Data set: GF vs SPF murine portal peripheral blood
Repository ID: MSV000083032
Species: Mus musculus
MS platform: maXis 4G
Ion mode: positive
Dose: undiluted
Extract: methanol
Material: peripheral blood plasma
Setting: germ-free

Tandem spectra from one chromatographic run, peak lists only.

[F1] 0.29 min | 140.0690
79.021|0.04
80.025|0.03
80.949|0.12
82.947|0.04
95.066|0.09
96.080|0.07
114.090|0.04
120.960|0.01
121.038|0.04
122.071|0.03
123.062|0.03
140.070|1.00

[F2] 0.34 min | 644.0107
164.931|0.09
169.991|0.04
180.898|0.02
184.976|0.02
186.917|0.02
191.042|0.04
196.874|0.02
203.054|0.14
217.071|0.08
226.050|0.03
234.979|0.03
242.932|0.02
245.881|0.02
249.000|0.02
280.090|0.05
282.959|0.02
302.828|0.02
311.933|0.02
346.963|0.02
383.893|0.02
408.021|0.02
644.009|1.00

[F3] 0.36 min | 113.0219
85.067|0.08
110.075|0.05
113.024|1.00

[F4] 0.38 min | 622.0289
125.994|0.02
210.918|0.02
212.915|0.02
227.925|0.03
245.937|0.02
246.921|0.03
250.914|0.02
269.939|0.05
285.951|0.02
288.933|0.03
289.942|0.03
290.923|0.02
311.944|0.02
351.960|0.02
413.977|0.02
455.989|0.02
475.994|0.03
477.987|0.03
519.999|0.02
540.004|0.11
558.026|0.03
622.031|1.00

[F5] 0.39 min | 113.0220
95.028|0.10
113.022|1.00

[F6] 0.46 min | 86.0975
85.030|0.04
85.238|0.03
86.061|0.14
86.097|1.00

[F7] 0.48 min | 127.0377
83.015|0.06
84.961|0.35
92.013|0.09
97.993|0.05
98.984|0.06
101.030|0.02
109.028|0.10
120.980|0.04
127.040|1.00

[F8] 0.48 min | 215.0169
84.043|0.08
86.096|0.14
101.027|0.29
113.962|0.07
118.089|0.08
127.038|0.17
130.051|0.22
133.033|0.16
137.028|0.18
139.010|0.07
142.034|0.11
149.942|0.09
151.111|0.08
154.051|0.08
161.023|0.10
169.984|0.08
171.043|0.09
173.090|0.09
183.050|0.10
199.053|0.10
203.910|0.08
215.017|1.00

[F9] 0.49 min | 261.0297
86.098|0.34
98.985|0.12
123.056|0.06
130.942|0.06
132.070|0.05
132.103|1.00
141.023|0.13
143.019|0.05
152.991|0.05
156.960|0.10
156.981|0.31
164.933|0.06
174.993|0.53
193.003|0.20
193.988|0.06
197.034|0.06
205.994|0.06
211.014|0.11
218.066|0.06
218.961|0.12
232.018|0.05
261.029|0.12

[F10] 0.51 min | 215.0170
85.946|0.18
86.943|0.15
98.987|0.18
101.025|0.17
113.965|0.60
120.006|0.12
127.038|0.21
128.985|0.14
137.029|0.17
143.042|0.14
154.079|0.20
154.991|0.19
156.042|0.16
162.019|0.17
164.019|0.14
170.910|0.19
174.010|0.21
178.028|0.15
197.083|0.13
205.036|0.15
213.036|0.25
215.016|1.00

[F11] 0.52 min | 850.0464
175.995|0.05
179.002|0.06
182.089|0.08
191.048|0.07
195.960|0.05
203.053|0.11
228.904|0.12
245.942|0.08
246.920|0.09
299.927|0.05
319.935|0.06
410.925|0.06
422.022|0.06
451.956|0.07
563.961|0.10
586.873|0.06
655.992|0.05
675.980|0.15
684.526|0.05
807.826|0.06
807.994|1.00
808.994|0.28

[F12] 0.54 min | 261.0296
85.031|0.21
86.097|0.47
90.945|0.09
98.984|0.34
110.977|0.16
129.969|0.10
132.103|0.49
138.969|0.10
140.962|0.11
141.018|0.18
142.023|0.10
156.963|0.15
156.984|0.54
157.970|0.09
172.957|0.28
174.991|1.00
182.084|0.25
189.955|0.09
193.002|0.70
211.013|0.21
235.016|0.24
261.029|0.35

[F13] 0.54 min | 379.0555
87.100|0.24
132.105|0.18
133.105|0.20
138.969|0.19
142.949|0.11
144.940|0.09
144.963|0.11
156.982|1.00
174.993|0.67
193.003|0.43
227.967|0.10
232.975|0.29
233.973|0.12
235.014|0.11
261.028|0.53
275.004|0.39
276.944|0.09
279.043|0.25
280.045|0.16
281.113|0.11
293.026|0.19
317.221|0.09

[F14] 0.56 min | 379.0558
110.974|0.18
138.970|0.16
142.947|0.19
156.982|0.73
164.929|0.12
172.954|0.19
174.991|0.52
190.966|0.19
193.003|0.57
217.988|0.32
218.992|0.18
227.009|0.12
232.975|0.12
235.012|0.23
238.923|0.11
247.989|0.11
261.028|1.00
275.006|0.25
279.039|0.23
294.958|0.16
295.013|0.16
310.121|0.24

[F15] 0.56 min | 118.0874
99.049|0.02
100.945|0.03
101.024|0.14
118.087|1.00

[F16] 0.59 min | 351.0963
86.097|0.13
98.977|0.20
113.038|0.16
115.007|0.09
116.962|0.09
116.988|0.18
127.074|0.09
132.104|0.08
142.947|0.12
143.003|0.13
158.980|0.11
161.013|0.20
177.017|0.12
179.023|0.12
203.027|0.36
221.035|0.69
222.035|0.15
239.043|0.14
247.049|0.19
265.062|1.00
266.070|0.08
283.072|0.16

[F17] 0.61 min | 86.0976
84.967|0.05
86.052|0.05
86.097|1.00
86.342|0.03

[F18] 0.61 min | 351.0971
98.976|0.15
100.990|0.14
116.983|0.20
133.107|0.18
143.003|0.63
156.100|0.11
159.000|0.10
161.011|0.32
177.032|0.10
179.024|0.17
203.024|0.23
205.035|0.17
221.035|1.00
229.032|0.11
235.057|0.11
239.048|0.13
247.001|0.17
247.053|0.42
265.058|0.92
279.044|0.10
283.075|0.27
349.135|0.11

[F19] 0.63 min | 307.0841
84.083|0.21
85.066|0.21
86.094|0.16
97.028|0.15
126.093|0.15
130.051|1.00
156.060|0.14
156.979|0.29
174.993|0.20
176.040|0.17
176.987|0.41
177.017|0.19
185.036|0.42
189.086|0.16
203.050|0.20
225.988|0.17
232.044|0.15
232.967|0.16
235.024|0.22
249.064|0.31
257.085|0.35
287.047|0.21

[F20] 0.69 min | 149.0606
84.961|1.00
86.019|0.09
101.019|0.09
102.054|0.15
103.040|0.06
105.039|0.11
114.951|0.05
119.018|0.08
121.968|0.05
129.934|0.08
130.965|0.12
131.008|0.05
131.930|0.06
132.003|0.07
132.966|0.05
132.998|0.05
133.039|0.09

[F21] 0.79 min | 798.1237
117.057|0.06
159.067|0.04
160.077|1.00
161.079|0.26
177.102|0.49
178.108|0.14
260.863|0.04
272.831|0.05
292.062|0.05
334.934|0.06
337.918|0.07
414.777|0.05
458.986|0.09
501.910|0.06
506.707|0.07
540.008|0.05
550.787|0.04
622.030|0.33
644.007|0.05
725.637|0.04
733.839|0.06
787.654|0.06

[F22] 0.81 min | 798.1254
120.965|0.11
158.908|0.06
160.077|1.00
161.079|0.12
177.102|0.61
178.108|0.07
208.929|0.07
221.065|0.10
290.926|0.07
291.071|0.08
439.875|0.10
470.916|0.07
478.991|0.07
481.943|0.07
502.811|0.10
545.935|0.07
583.350|0.06
598.060|0.06
607.250|0.08
622.031|0.20
623.038|0.12
636.904|0.08

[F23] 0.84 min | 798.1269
115.038|0.05
137.045|0.05
159.070|0.05
160.076|1.00
161.080|0.28
177.103|0.36
178.105|0.08
268.107|0.04
311.942|0.04
331.955|0.05
439.001|0.03
443.745|0.04
471.782|0.05
478.801|0.04
480.801|0.05
506.952|0.06
518.954|0.03
539.997|0.07
622.019|0.13
622.042|0.15
630.732|0.04
634.887|0.04

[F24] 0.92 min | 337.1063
98.984|0.15
114.949|0.14
154.950|0.17
155.949|0.20
156.034|0.18
160.074|0.44
173.142|0.17
197.088|0.10
203.110|0.15
227.083|0.14
232.919|0.16
237.960|0.16
241.953|0.13
245.083|0.14
250.001|0.16
258.945|0.14
263.986|0.15
286.235|0.14
298.986|0.20
300.873|0.17
326.809|0.13
337.103|1.00

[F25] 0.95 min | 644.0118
136.931|0.11
137.040|0.18
143.070|0.15
152.061|0.14
173.079|0.10
185.040|0.17
208.866|0.14
300.789|0.13
348.075|0.12
386.799|0.15
406.844|0.11
446.189|0.13
447.350|0.13
449.066|0.13
450.938|0.16
455.396|0.14
462.952|0.10
505.040|0.11
524.932|0.13
542.999|0.11
550.883|0.12
644.009|1.00

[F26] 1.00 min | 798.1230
132.077|0.03
133.055|0.02
146.005|0.02
160.077|1.00
161.081|0.18
162.965|0.02
177.102|0.39
178.100|0.05
290.927|0.02
306.951|0.03
393.960|0.02
514.868|0.02
605.702|0.02
622.029|0.05

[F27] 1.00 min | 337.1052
132.082|0.12
136.933|0.21
137.939|0.12
142.077|0.11
142.942|0.11
142.980|0.12
143.003|0.12
144.959|0.13
158.984|0.12
160.076|1.00
161.087|0.19
189.889|0.15
196.898|0.13
202.083|0.16
218.086|0.11
238.927|0.12
266.997|0.12
293.125|0.17
293.211|0.15
312.183|0.14
335.182|0.11
337.108|0.45

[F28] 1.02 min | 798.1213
115.054|0.03
132.079|0.03
160.077|1.00
161.080|0.10
177.103|0.29
178.106|0.06
243.943|0.03
558.001|0.02
622.026|0.11
724.718|0.02

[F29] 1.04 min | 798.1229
115.054|0.03
137.048|0.02
160.076|1.00
161.083|0.13
177.104|0.52
178.103|0.04
229.922|0.02
333.954|0.02
622.030|0.17
623.040|0.03
627.909|0.03

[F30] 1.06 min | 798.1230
132.083|0.03
160.076|1.00
161.080|0.10
177.103|0.45
178.106|0.06
622.026|0.11
662.983|0.02

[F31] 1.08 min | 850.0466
85.028|0.04
174.040|0.04
175.986|0.04
227.924|0.06
245.941|0.06
268.109|0.08
291.074|0.07
316.866|0.04
320.003|0.05
328.968|0.04
339.158|0.04
340.927|0.04
391.925|0.04
402.958|0.04
439.995|0.08
533.810|0.04
534.621|0.04
693.975|0.04
808.001|1.00
809.003|0.11
810.011|0.05
850.037|0.12

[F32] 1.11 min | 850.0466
225.932|0.08
245.939|0.10
248.916|0.06
275.928|0.05
291.064|0.04
297.926|0.05
299.927|0.07
460.993|0.05
471.951|0.05
480.862|0.04
512.007|0.04
512.531|0.04
523.948|0.05
561.979|0.04
563.970|0.08
583.978|0.05
675.974|0.18
808.004|1.00
809.000|0.22
809.998|0.04
813.006|0.05
850.042|0.13

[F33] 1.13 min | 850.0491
115.039|0.05
137.056|0.07
164.957|0.05
167.937|0.08
210.927|0.06
212.917|0.07
237.979|0.07
241.950|0.06
284.100|0.08
300.932|0.05
390.936|0.05
506.984|0.06
631.612|0.07
655.981|0.12
675.982|0.07
695.971|0.05
807.923|0.12
808.000|1.00
809.005|0.18
810.003|0.06
819.311|0.05
850.043|0.37

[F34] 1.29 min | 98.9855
80.015|0.06
81.036|0.06
88.026|0.08
98.986|1.00

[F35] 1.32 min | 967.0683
259.889|0.08
267.989|0.06
319.939|0.18
342.923|0.07
352.827|0.06
498.769|0.10
512.977|0.08
565.964|0.12
584.965|0.09
589.767|0.10
608.675|0.09
619.508|0.12
677.985|0.08
737.061|0.06
757.732|0.10
764.156|0.11
773.144|0.13
789.976|0.19
857.848|0.13
921.996|1.00
922.974|0.12
923.009|0.12

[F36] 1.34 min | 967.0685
203.052|0.14
308.068|0.11
321.934|0.15
340.930|0.10
374.787|0.12
469.463|0.16
485.684|0.14
534.909|0.11
538.377|0.08
564.950|0.09
565.960|0.08
630.227|0.10
647.826|0.10
650.730|0.08
663.031|0.36
698.794|0.08
699.852|0.14
765.859|0.10
789.994|0.25
922.007|1.00
923.012|0.25
952.412|0.10

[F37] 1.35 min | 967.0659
153.004|0.07
215.013|0.07
292.922|0.06
321.931|0.17
339.891|0.08
341.931|0.06
424.782|0.07
435.952|0.09
551.638|0.06
571.889|0.10
626.716|0.07
677.985|0.06
702.676|0.05
711.868|0.07
717.285|0.13
771.183|0.09
789.962|0.07
790.987|0.08
866.539|0.05
900.097|0.05
922.003|1.00
923.011|0.29

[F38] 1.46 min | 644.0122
83.016|0.11
174.879|0.16
242.843|0.14
285.870|0.10
290.319|0.11
297.120|0.18
308.882|0.11
312.843|0.19
323.763|0.09
340.893|0.14
350.781|0.12
370.863|0.11
386.811|0.11
392.866|0.18
440.404|0.10
464.758|0.10
482.859|0.13
490.431|0.12
504.974|0.16
507.812|0.24
555.018|0.11
644.010|1.00

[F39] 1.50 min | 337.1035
118.921|0.08
133.066|0.06
142.947|0.07
146.059|0.07
160.076|0.55
161.080|0.14
162.066|0.05
198.854|0.09
201.126|0.07
202.086|0.07
210.904|0.07
226.903|0.06
267.106|0.05
274.102|0.08
275.992|0.06
284.952|0.08
292.105|0.05
303.137|0.09
311.196|0.06
313.168|0.09
335.265|0.06
337.104|1.00

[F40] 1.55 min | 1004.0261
82.064|0.09
84.056|0.09
84.961|0.10
85.039|0.13
249.934|0.10
478.739|0.07
523.826|0.06
628.620|0.11
629.102|0.08
666.882|0.08
696.802|0.07
701.393|0.09
765.377|0.09
769.981|0.09
789.987|0.06
813.761|0.07
922.015|0.09
922.063|0.06
943.887|0.12
943.987|1.00
944.994|0.52
946.004|0.11

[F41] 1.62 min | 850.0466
212.918|0.03
214.905|0.03
221.946|0.03
236.964|0.06
245.935|0.03
250.916|0.03
267.008|0.03
299.746|0.03
299.922|0.04
319.940|0.02
339.934|0.03
471.960|0.02
478.011|0.03
606.267|0.03
644.717|0.03
655.966|0.03
675.982|0.06
807.880|0.03
808.003|1.00
809.003|0.12
809.988|0.03
850.047|0.12

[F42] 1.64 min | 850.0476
107.980|0.03
175.988|0.04
201.081|0.05
226.911|0.04
228.910|0.04
238.901|0.03
245.935|0.09
319.936|0.06
320.993|0.03
339.942|0.05
495.506|0.03
523.958|0.03
585.816|0.04
645.247|0.04
655.987|0.03
675.978|0.08
693.984|0.04
807.893|0.04
808.001|1.00
809.008|0.12
810.006|0.04
850.053|0.13

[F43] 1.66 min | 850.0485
95.009|0.04
175.991|0.05
208.971|0.04
210.919|0.05
212.919|0.04
230.927|0.03
299.929|0.04
320.913|0.05
333.956|0.05
408.779|0.03
432.925|0.04
451.961|0.05
544.950|0.04
563.970|0.04
573.719|0.04
616.029|0.04
655.960|0.03
675.976|0.03
676.985|0.03
807.999|1.00
809.002|0.30
810.017|0.05

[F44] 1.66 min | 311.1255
84.963|0.18
86.067|0.18
98.973|0.19
111.080|0.18
133.098|0.19
144.995|0.15
165.060|0.18
174.946|0.21
182.083|1.00
196.108|0.14
213.120|0.19
223.978|0.18
230.010|0.18
240.874|0.19
248.095|0.17
251.126|0.15
253.986|0.33
259.866|0.16
283.089|0.16
292.887|0.14
297.063|0.19
299.288|0.14

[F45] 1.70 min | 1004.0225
86.096|0.09
307.058|0.09
326.938|0.09
368.144|0.08
453.664|0.10
491.743|0.08
543.966|0.08
551.483|0.12
658.827|0.14
699.252|0.09
707.691|0.10
713.821|0.12
752.822|0.09
782.368|0.10
801.784|0.10
821.809|0.13
838.791|0.10
904.926|0.09
943.996|1.00
944.969|0.16
944.992|0.17
946.201|0.08

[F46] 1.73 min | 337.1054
101.026|0.10
123.119|0.15
135.080|0.07
160.079|0.19
189.127|0.11
218.024|0.11
225.921|0.10
226.872|0.11
237.024|0.08
251.039|0.12
254.847|0.15
256.988|0.13
261.020|0.08
262.054|0.11
263.948|0.11
264.903|0.13
277.121|0.12
278.152|0.13
286.093|0.11
300.986|0.11
320.887|0.14
337.109|1.00

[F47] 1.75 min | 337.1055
114.056|0.17
142.031|0.12
154.904|0.11
160.077|0.58
170.999|0.09
190.995|0.09
194.930|0.10
201.128|0.13
210.897|0.10
219.939|0.11
240.976|0.12
265.893|0.12
284.097|0.13
298.889|0.13
303.139|0.09
306.992|0.16
312.940|0.15
322.051|0.11
330.912|0.11
335.207|0.16
335.376|0.11
337.103|1.00

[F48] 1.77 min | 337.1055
117.054|0.16
140.998|0.13
142.935|0.16
160.074|0.13
161.096|0.12
166.980|0.15
172.118|0.12
179.950|0.20
188.924|0.12
189.160|0.14
208.945|0.18
236.853|0.13
237.994|0.17
240.978|0.13
241.979|0.14
258.980|0.14
265.030|0.12
272.852|0.13
279.028|0.14
284.983|0.12
312.187|0.12
337.103|1.00

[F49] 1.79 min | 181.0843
84.963|0.09
88.951|0.10
89.943|0.09
97.969|0.31
106.992|0.10
113.945|0.09
113.965|0.21
131.976|0.09
134.928|0.16
135.946|0.14
139.965|0.13
141.958|0.74
144.922|0.09
146.936|0.10
153.956|0.09
154.072|0.09
157.980|0.09
159.971|0.48
163.942|0.11
164.944|0.09
175.985|0.14
181.085|1.00

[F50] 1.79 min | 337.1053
100.992|0.14
125.134|0.06
131.074|0.13
133.984|0.12
138.991|0.09
155.031|0.09
161.029|0.10
161.101|0.11
167.925|0.13
183.906|0.12
191.020|0.12
194.005|0.12
205.983|0.14
238.985|0.11
247.973|0.13
249.876|0.08
258.996|0.17
264.952|0.04
279.155|0.08
281.903|0.10
337.102|1.00

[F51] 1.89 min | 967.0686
115.039|0.10
185.949|0.08
195.058|0.09
229.923|0.25
245.015|0.09
247.949|0.10
251.101|0.08
299.921|0.09
321.918|0.07
398.849|0.10
535.818|0.07
551.013|0.07
562.777|0.06
565.955|0.08
565.990|0.07
579.799|0.07
712.848|0.08
769.782|0.09
789.986|0.08
922.006|1.00
923.011|0.27
954.529|0.07

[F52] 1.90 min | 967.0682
167.937|0.16
232.912|0.19
248.919|0.13
321.942|0.13
329.347|0.13
389.932|0.11
404.940|0.11
406.678|0.14
422.814|0.13
436.937|0.12
443.477|0.13
620.012|0.13
632.879|0.10
741.282|0.12
751.844|0.15
789.925|0.10
800.792|0.10
817.365|0.12
922.006|1.00
923.015|0.18
924.011|0.21
945.050|0.09

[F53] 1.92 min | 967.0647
216.948|0.13
256.974|0.11
307.365|0.15
319.933|0.13
321.925|0.11
430.445|0.19
489.504|0.21
563.946|0.12
591.756|0.26
606.901|0.11
625.886|0.13
655.582|0.11
657.961|0.11
681.788|0.14
722.803|0.11
752.349|0.17
776.962|0.14
790.597|0.12
800.570|0.11
864.665|0.16
922.010|1.00
923.033|0.25

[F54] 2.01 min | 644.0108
254.844|0.12
273.923|0.12
313.203|0.10
322.846|0.07
324.364|0.10
344.784|0.05
352.851|0.10
370.804|0.07
374.857|0.10
399.836|0.10
404.824|0.11
414.810|0.04
441.361|0.10
446.900|0.10
474.090|0.06
495.323|0.10
515.207|0.04
545.934|0.11
555.838|0.07
569.952|0.08
644.012|1.00

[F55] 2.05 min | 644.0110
83.024|0.11
228.903|0.15
245.876|0.10
263.812|0.08
361.233|0.10
366.856|0.08
399.802|0.13
400.387|0.15
411.207|0.16
431.733|0.09
453.065|0.11
454.794|0.08
476.887|0.13
526.374|0.09
538.207|0.11
548.739|0.12
562.828|0.08
571.721|0.10
600.914|0.17
603.764|0.08
618.197|0.11
644.010|1.00

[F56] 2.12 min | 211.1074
113.964|0.11
120.967|0.09
121.106|0.13
145.928|0.08
145.957|0.11
158.988|0.12
163.937|0.10
168.972|0.04
181.951|0.11
184.971|0.10
211.110|1.00

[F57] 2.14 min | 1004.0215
82.892|0.16
84.960|0.14
86.098|0.12
167.035|0.10
168.043|0.15
201.073|0.13
209.079|0.11
341.933|0.15
402.883|0.11
470.754|0.18
474.685|0.12
490.860|0.17
512.789|0.11
665.810|0.10
703.742|0.24
766.214|0.13
863.530|0.10
883.700|0.12
943.990|1.00
945.012|0.24
946.976|0.12
994.127|0.11

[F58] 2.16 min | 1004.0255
86.098|0.11
86.910|0.11
86.957|0.11
311.857|0.09
364.846|0.05
447.386|0.07
476.958|0.09
514.698|0.05
556.766|0.05
567.832|0.06
619.722|0.08
657.970|0.07
740.642|0.11
748.851|0.09
816.755|0.05
865.856|0.06
890.812|0.07
943.983|1.00
944.141|0.07
944.982|0.10
945.025|0.11
945.988|0.11

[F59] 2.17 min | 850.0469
183.954|0.03
208.923|0.03
225.112|0.04
228.914|0.03
230.932|0.04
248.909|0.11
297.931|0.03
359.872|0.03
370.971|0.03
431.944|0.04
523.953|0.04
543.968|0.03
583.963|0.04
616.814|0.04
656.968|0.05
670.408|0.03
675.974|0.06
676.921|0.05
808.004|1.00
808.996|0.14
810.012|0.05
850.055|0.20

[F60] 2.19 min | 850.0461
155.002|0.04
164.961|0.04
185.944|0.04
225.934|0.06
228.910|0.05
245.935|0.09
246.923|0.06
299.935|0.05
531.823|0.04
543.955|0.08
583.967|0.04
665.933|0.05
675.975|0.08
676.018|0.05
788.935|0.03
807.925|0.09
808.000|1.00
808.400|0.04
809.009|0.27
810.019|0.07
811.032|0.03
850.054|0.27

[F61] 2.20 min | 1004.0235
102.971|0.04
265.083|0.06
462.691|0.03
567.679|0.07
691.626|0.03
708.961|0.04
769.953|0.03
790.013|0.05
803.287|0.05
814.943|0.04
819.170|0.07
874.804|0.02
943.993|1.00
945.013|0.10
946.008|0.12

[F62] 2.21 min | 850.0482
115.036|0.03
164.956|0.03
175.986|0.03
236.958|0.05
245.938|0.05
250.914|0.04
261.977|0.04
317.938|0.03
339.946|0.03
378.025|0.03
394.714|0.03
431.949|0.03
522.991|0.04
548.950|0.04
675.970|0.07
676.994|0.03
688.737|0.03
689.887|0.03
808.000|1.00
809.006|0.15
809.990|0.04
850.044|0.17

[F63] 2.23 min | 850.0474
153.992|0.02
165.952|0.03
182.976|0.03
203.954|0.02
212.916|0.05
214.956|0.02
319.927|0.03
360.925|0.02
382.852|0.03
391.930|0.02
511.793|0.03
550.879|0.03
594.018|0.03
610.327|0.03
675.974|0.06
693.973|0.02
707.113|0.03
708.268|0.03
760.977|0.02
808.000|1.00
809.004|0.20
850.054|0.17
